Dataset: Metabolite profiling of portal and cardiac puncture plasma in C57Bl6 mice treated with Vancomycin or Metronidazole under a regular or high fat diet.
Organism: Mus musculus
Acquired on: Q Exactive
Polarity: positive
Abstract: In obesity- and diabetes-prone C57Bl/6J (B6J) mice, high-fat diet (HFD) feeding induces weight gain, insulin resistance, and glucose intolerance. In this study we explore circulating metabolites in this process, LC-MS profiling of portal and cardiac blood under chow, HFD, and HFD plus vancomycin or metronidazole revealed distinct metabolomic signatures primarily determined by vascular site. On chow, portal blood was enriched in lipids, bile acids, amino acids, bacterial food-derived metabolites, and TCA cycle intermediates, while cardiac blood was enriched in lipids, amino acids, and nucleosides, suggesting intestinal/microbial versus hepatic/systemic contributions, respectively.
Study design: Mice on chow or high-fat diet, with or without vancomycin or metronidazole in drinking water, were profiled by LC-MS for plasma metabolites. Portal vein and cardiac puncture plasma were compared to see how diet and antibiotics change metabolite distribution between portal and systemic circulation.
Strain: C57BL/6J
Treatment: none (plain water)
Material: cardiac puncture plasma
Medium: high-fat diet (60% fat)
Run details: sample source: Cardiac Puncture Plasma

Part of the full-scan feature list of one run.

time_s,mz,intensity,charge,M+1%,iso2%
410,193.096,2.1e6,1,9,-
410,128.130,1.5e6,-,-,-
410,176.069,7.7e5,-,-,-
410,371.324,3.8e5,1,19,-
410,653.330,2.5e5,-,-,-
410,252.180,2.3e5,-,-,-
410,191.080,2.3e6,-,-,-
410,213.062,1.5e6,1,12,-
410,347.139,5.8e5,1,21,-
410,369.121,2.5e5,-,-,-
410,140.999,2.4e5,-,-,-
410,394.292,2.2e5,1,36,-
410,250.178,1.9e5,-,-,-
411,173.129,1.9e6,-,-,-
411,175.139,1.5e6,-,-,-
411,396.308,4.7e5,1,31,-
411,272.206,3.8e5,1,12,-
411,393.306,2.7e5,1,31,-
411,130.049,2.0e5,-,-,-
411,127.124,6.1e5,-,-,-
411,114.065,2.4e5,-,-,-
411,391.281,2.1e5,-,-,-
411,144.981,1.2e6,1,6,54
411,221.091,7.0e5,-,-,-
411,149.059,5.2e5,1,13,-
411,131.048,3.5e5,-,-,-
411,190.085,2.2e5,-,-,-
412,210.049,1.7e6,1,11,-
412,167.083,2.6e5,-,-,-
412,127.124,9.3e5,-,-,-
412,427.299,2.0e5,1,30,-
412,151.096,3.7e5,-,-,-
412,776.571,3.4e5,-,-,-
412,135.101,2.7e5,-,-,-
412,175.133,1.9e5,-,-,-
412,218.099,1.0e6,1,9,-
412,118.064,2.2e5,-,-,-
412,172.123,1.9e5,-,-,-
412,157.109,1.7e5,-,-,-
413,372.308,1.2e6,1,26,3
413,370.292,1.3e6,1,26,-
413,101.070,7.9e5,-,-,-
414,171.148,7.6e5,-,-,-
414,130.158,4.3e5,-,-,-
414,88.112,2.5e5,-,-,-
414,173.200,1.6e5,-,-,-
414,128.081,2.9e5,-,-,-
414,369.129,3.4e5,1,23,-
414,275.108,2.2e5,1,9,-
414,144.065,1.7e5,-,-,-
414,204.044,2.1e5,-,-,-
415,347.147,2.3e6,1,20,3
415,124.086,2.9e5,-,-,-
415,130.097,8.8e5,1,7,-
415,145.169,2.0e5,1,14,-
415,83.060,3.4e5,-,-,-
416,173.077,3.9e5,1,11,-
416,286.221,3.8e5,1,14,-
416,139.122,2.2e5,1,6,-
416,128.081,9.3e5,1,4,18
416,101.070,9.1e5,1,6,-
416,81.017,3.6e5,-,-,-
416,146.164,3.3e5,-,-,-
416,368.276,2.9e5,1,26,-
416,158.963,1.7e5,-,-,-
417,158.153,5.0e5,-,-,-
417,258.190,2.0e5,-,-,-
417,155.009,4.1e5,-,-,-
417,126.054,1.9e5,-,-,-
418,347.296,4.8e5,1,21,-
418,231.169,1.6e5,-,-,-
418,276.124,1.9e5,-,-,-
418,187.125,1.6e5,-,-,-
418,123.043,2.6e5,-,-,-
418,362.017,2.0e5,-,-,-
418,173.155,1.5e6,-,-,-
418,195.137,3.1e5,-,-,-
418,229.201,2.0e5,-,-,-
419,136.075,1.1e6,-,-,-
419,226.043,9.2e5,-,-,-
419,261.129,2.5e5,-,-,-
419,613.334,2.4e5,-,-,-
419,165.054,1.8e6,1,10,-
419,194.127,5.6e5,-,-,-
419,198.184,4.2e5,-,-,-
419,100.075,2.4e5,-,-,-
419,261.116,1.6e5,-,-,-
419,150.127,1.7e6,1,12,-
419,209.104,2.9e5,-,-,-
419,187.021,2.7e5,-,-,-
419,235.159,1.8e5,-,-,-
419,154.122,4.3e5,-,-,-
419,221.091,4.0e5,-,-,-
419,243.072,2.6e5,-,-,-
419,159.974,2.2e5,-,-,-
420,608.381,4.2e5,-,-,-
420,234.156,1.4e6,-,-,-
420,697.355,6.5e5,1,31,-
420,211.140,1.7e5,-,-,-
420,692.400,1.2e6,1,27,-
421,344.277,2.9e5,-,-,-
421,185.164,7.1e5,-,-,-
421,90.976,6.0e5,-,-,-
421,355.217,4.0e5,2,48,-
421,346.704,2.5e5,-,-,-
421,226.950,6.8e5,-,-,-
422,217.103,3.4e5,-,-,-
422,273.252,1.8e5,-,-,-
422,173.077,4.3e5,-,-,-
422,158.963,2.2e5,-,-,-
422,143.153,3.8e5,-,-,-
423,123.091,6.7e5,1,7,-
423,83.060,2.9e5,-,-,-
423,145.169,2.6e5,-,-,-
423,87.055,2.3e5,-,-,-
423,109.075,1.9e5,-,-,-
423,240.179,1.7e5,-,-,-
423,114.066,1.0e6,1,4,8
423,239.147,2.4e5,1,7,-
423,202.052,2.1e5,-,-,-
423,300.199,1.6e5,-,-,-
423,104.106,6.0e5,1,6,-
423,195.122,5.7e5,-,-,-
423,118.086,4.8e5,-,-,-
423,162.075,3.9e5,-,-,-
423,111.091,3.0e5,-,-,-
423,126.021,2.8e5,-,-,-
423,181.987,2.6e5,-,-,-
423,87.091,2.5e5,-,-,-
423,443.213,2.2e5,-,-,-
423,203.051,2.1e5,-,-,-
423,136.047,1.9e5,-,-,-
423,100.111,1.8e5,-,-,-
423,223.987,1.8e5,-,-,-
423,427.300,1.8e5,1,33,-
423,141.958,1.7e6,1,3,9
423,116.081,7.3e5,1,5,-
423,274.095,6.9e5,1,13,41
423,160.107,6.6e5,1,7,-
423,159.968,6.1e5,-,-,-
423,180.989,2.0e5,-,-,-
424,103.130,2.1e5,-,-,-
424,140.995,2.1e5,-,-,-
424,101.070,6.2e5,-,-,-
424,90.091,4.2e5,1,4,-
424,186.980,3.7e5,-,-,-
424,226.011,2.4e5,-,-,-
424,224.010,2.2e5,-,-,-
424,303.881,1.9e5,-,-,-
424,144.981,1.0e6,1,7,57
424,494.808,1.9e5,1,7,-
425,192.158,7.9e5,1,10,-
425,780.544,2.0e5,1,47,-
425,140.999,2.4e5,-,-,-
425,128.070,1.7e5,-,-,-
426,237.085,3.3e5,1,17,-
426,118.097,2.3e5,-,-,-
426,176.065,2.5e6,1,6,-
426,87.099,5.8e5,-,-,-
426,329.140,2.9e5,-,-,-
426,312.038,2.2e5,-,-,-
427,133.098,2.2e5,-,-,-
427,134.105,3.2e5,-,-,-
428,150.057,8.4e5,-,-,-
429,797.645,3.1e5,1,51,-
430,189.086,4.1e5,-,-,-
430,783.630,1.3e6,1,51,-
430,652.406,3.6e5,-,-,-
430,104.052,3.4e5,-,-,-
430,130.085,7.1e5,1,8,-
430,799.661,1.6e6,-,-,-
430,736.426,7.0e5,1,36,12
430,87.292,2.4e5,-,-,-
430,173.200,2.1e5,-,-,-
431,86.096,1.3e6,-,-,-
431,377.230,1.1e6,2,39,-
431,194.021,4.4e5,1,5,4
431,90.976,4.0e5,-,-,-
431,368.717,3.0e5,-,-,-
431,170.023,1.9e5,-,-,-
431,344.226,1.8e5,1,10,-
432,148.042,2.5e6,1,4,3
432,133.031,1.9e6,1,5,5
432,166.052,8.1e5,-,-,-
432,104.052,6.5e5,1,2,7
432,771.630,4.5e5,1,61,-
432,302.194,2.8e5,-,-,-
432,755.598,2.2e5,-,-,-
432,158.099,2.0e5,1,8,-
432,757.614,2.0e6,1,47,-
432,779.596,2.7e5,1,50,-
432,273.088,1.8e5,-,-,-
433,760.633,1.2e6,1,28,-
433,773.645,7.4e5,1,48,15
433,316.246,3.1e5,1,24,-
433,314.178,1.8e5,1,20,-
433,192.158,2.5e5,1,8,-
433,781.612,3.6e5,-,-,-
433,759.629,2.6e6,-,-,-
433,743.599,1.8e5,-,-,-
434,141.958,9.7e5,-,-,-
434,182.984,2.4e6,-,-,-
434,745.615,4.5e5,1,44,11
434,176.065,1.5e6,1,7,-
435,727.567,5.8e5,1,49,-
435,751.565,3.8e5,1,47,-
435,314.230,2.2e5,1,18,-
435,753.580,5.9e5,1,49,-
435,159.968,3.4e5,-,-,-
435,364.103,1.9e5,1,18,-
436,78.171,3.1e5,-,-,-
436,171.148,2.1e6,-,-,-
437,123.091,1.0e6,1,9,-
437,717.584,5.8e5,1,48,-
437,161.091,1.8e5,-,-,-
438,130.108,2.4e5,-,-,-
438,114.091,4.0e5,-,-,-
438,165.112,1.7e5,-,-,-
438,245.221,2.5e5,-,-,-
438,236.163,2.3e5,1,17,-
439,741.523,2.7e5,1,56,-
439,443.294,1.6e5,1,23,-
439,184.072,1.0e6,1,6,-
439,78.284,6.3e5,-,-,-
439,78.283,4.2e5,-,-,-
439,343.283,2.1e5,2,48,-
439,78.173,1.5e6,-,-,-
439,78.171,1.1e6,-,-,-
439,726.052,3.7e5,-,-,-
439,77.949,2.5e5,-,-,-
440,116.106,1.7e6,1,6,-
440,719.564,3.5e5,1,40,-
440,357.233,2.0e5,2,42,-
440,696.432,1.7e5,1,33,-
440,90.976,1.5e6,-,-,-
440,780.451,2.6e5,1,40,-
441,399.243,1.1e6,2,39,-
441,104.106,4.8e5,-,-,-
441,691.560,3.3e5,-,-,-
441,144.981,4.4e5,-,-,-
442,675.537,8.1e5,1,39,11
442,791.521,3.1e5,1,58,-
442,401.721,2.9e5,2,37,-
442,785.406,2.1e5,1,35,-
442,216.921,1.8e5,-,-,-
442,711.534,2.1e6,1,39,9
442,723.535,1.6e6,1,52,-
442,793.537,9.5e5,1,42,11
442,718.542,2.8e5,2,61,-
442,304.892,2.0e5,-,-,-
443,779.521,4.7e5,1,35,-
443,697.519,1.5e6,1,38,11
443,158.957,4.4e5,-,-,-
443,765.505,3.3e5,1,57,-
443,232.114,1.9e5,-,-,-
444,135.002,9.9e5,-,-,-
444,668.864,1.6e6,-,-,-
444,600.878,4.0e5,-,-,-
444,236.070,1.4e6,1,13,-
444,703.358,5.3e5,-,-,-
444,105.042,5.2e5,-,-,-
444,78.094,2.8e5,-,-,-
444,85.648,2.3e5,-,-,-
444,304.057,2.0e5,-,-,-
444,78.092,1.7e5,-,-,-
444,736.851,2.1e6,-,-,-
444,193.130,6.0e5,-,-,-
444,277.096,2.3e5,-,-,-
444,70.539,2.1e5,-,-,-
445,132.002,1.5e6,-,-,-
445,500.902,7.6e5,-,-,-
445,185.114,4.2e5,-,-,-
445,669.366,4.0e5,2,55,-
445,199.989,3.5e5,-,-,-
445,202.179,6.4e5,-,-,-
445,635.372,2.3e5,-,-,-
445,157.083,2.1e5,-,-,-
445,70.540,3.7e5,-,-,-
446,737.352,5.2e5,-,-,-
446,270.975,3.9e5,-,-,-
446,296.941,3.9e5,-,-,-
446,160.967,6.2e5,-,-,-
446,305.155,1.9e5,-,-,-
446,499.901,1.8e6,-,-,-
446,771.345,5.6e5,-,-,-
446,101.003,2.9e5,-,-,-
447,226.962,1.3e6,-,-,-
447,362.904,2.2e5,-,-,-
447,432.915,1.1e6,-,-,-
447,737.853,2.7e5,-,-,-
447,158.957,4.1e5,-,-,-
447,631.445,2.0e5,-,-,-
447,698.427,1.9e5,-,-,-
448,162.075,1.7e5,-,-,-
448,630.442,5.2e5,-,-,-
448,261.129,3.5e5,-,-,-
448,299.104,3.7e5,-,-,-
448,343.067,1.8e5,-,-,-
449,608.461,2.3e5,1,38,-
449,168.037,1.7e5,-,-,-
449,173.077,8.0e5,1,6,-
449,217.103,6.2e5,-,-,-
449,780.544,2.0e5,-,-,-
449,104.106,1.7e6,-,-,-
449,628.426,2.1e5,-,-,-
450,145.108,1.1e6,1,7,-
450,144.981,5.1e5,-,-,-
450,304.892,2.2e5,-,-,-
450,222.078,1.8e5,-,-,-
451,143.153,3.9e5,-,-,-
451,72.080,2.2e6,-,-,-
451,141.958,2.8e5,-,-,-
451,80.130,9.6e5,-,-,-
451,182.984,7.3e5,1,5,21
451,606.445,1.8e5,1,41,-
452,75.099,6.9e5,-,-,-
452,433.997,5.2e5,1,10,-
452,366.010,5.1e5,-,-,-
452,261.143,4.4e5,1,13,-
452,501.984,3.3e5,1,12,-
452,423.734,2.5e5,2,32,-
452,379.246,3.4e5,2,27,-
452,230.036,1.3e6,1,7,-
452,421.256,1.1e6,2,46,-
452,369.096,1.0e6,1,15,-
452,602.412,5.2e5,-,-,-
452,437.083,2.2e5,-,-,-
452,505.070,2.0e5,-,-,-
452,100.075,2.0e5,-,-,-
453,222.147,4.0e5,1,15,-
453,142.085,3.4e5,-,-,-
453,580.430,9.6e5,1,36,7
453,301.109,7.0e5,1,13,-
453,141.065,3.3e5,-,-,-
453,782.561,2.0e5,1,45,-
453,440.169,2.1e5,1,11,-
453,603.415,1.8e5,-,-,-
453,759.565,1.8e5,-,-,-
453,377.146,5.7e5,1,12,-
454,306.073,8.4e5,1,8,-
454,572.366,5.6e5,1,34,-
454,125.129,5.2e5,-,-,-
454,309.159,4.2e5,1,14,-
454,206.044,4.2e5,-,-,-
454,238.086,4.1e5,1,5,-
454,786.593,3.2e5,1,50,26
454,81.017,3.0e5,-,-,-
454,293.111,2.2e5,-,-,-
454,448.219,1.8e5,-,-,-
454,594.348,1.7e5,1,37,-
454,550.384,4.3e5,-,-,-
454,592.330,3.1e5,1,41,-
454,758.562,2.9e5,-,-,-
454,578.414,3.0e5,-,-,-
454,119.089,1.3e6,-,-,-
454,130.086,3.6e5,-,-,-
455,167.153,2.3e5,-,-,-
455,600.396,1.6e5,1,37,-
455,105.110,9.1e5,-,-,-
455,118.122,1.2e6,1,8,-
455,402.169,8.2e5,-,-,-
455,658.304,5.3e5,1,38,-
455,100.111,1.6e5,-,-,-
456,380.187,2.4e6,1,15,3
456,171.148,1.0e6,-,-,-
456,132.101,9.0e5,1,8,-
456,148.096,4.0e5,1,6,-
456,151.096,2.7e5,-,-,-
456,80.130,1.3e6,-,-,-
456,470.157,2.9e5,-,-,-
457,614.335,5.0e5,1,29,9
457,260.184,1.5e6,1,14,-
457,463.269,1.6e5,2,39,-
457,548.370,6.8e5,1,35,-
457,146.979,2.8e5,-,-,-
457,553.403,7.9e5,1,21,-
457,574.380,5.4e5,-,-,-
457,239.147,1.8e5,-,-,-
458,132.101,1.1e6,-,-,-
458,195.122,4.5e5,-,-,-
458,552.399,2.6e6,-,-,-
458,173.020,4.1e5,-,-,-
458,139.122,2.3e5,-,-,-
458,575.383,1.6e5,-,-,-
458,142.947,8.7e5,-,-,-
458,634.304,8.1e5,1,31,-
458,245.074,5.5e5,1,13,-
459,164.929,5.7e5,-,-,-
459,232.916,2.0e5,-,-,-
459,195.002,1.8e5,-,-,-
459,400.107,1.9e5,-,-,-
459,145.169,1.9e5,-,-,-
459,560.364,2.7e5,1,27,-
459,144.065,2.6e5,1,8,-
459,396.161,1.6e5,-,-,-
459,162.075,2.2e6,1,7,-
459,612.319,2.3e5,1,28,-
459,401.259,2.1e5,-,-,-
460,242.924,8.2e5,-,-,-
460,572.366,3.6e5,1,39,-
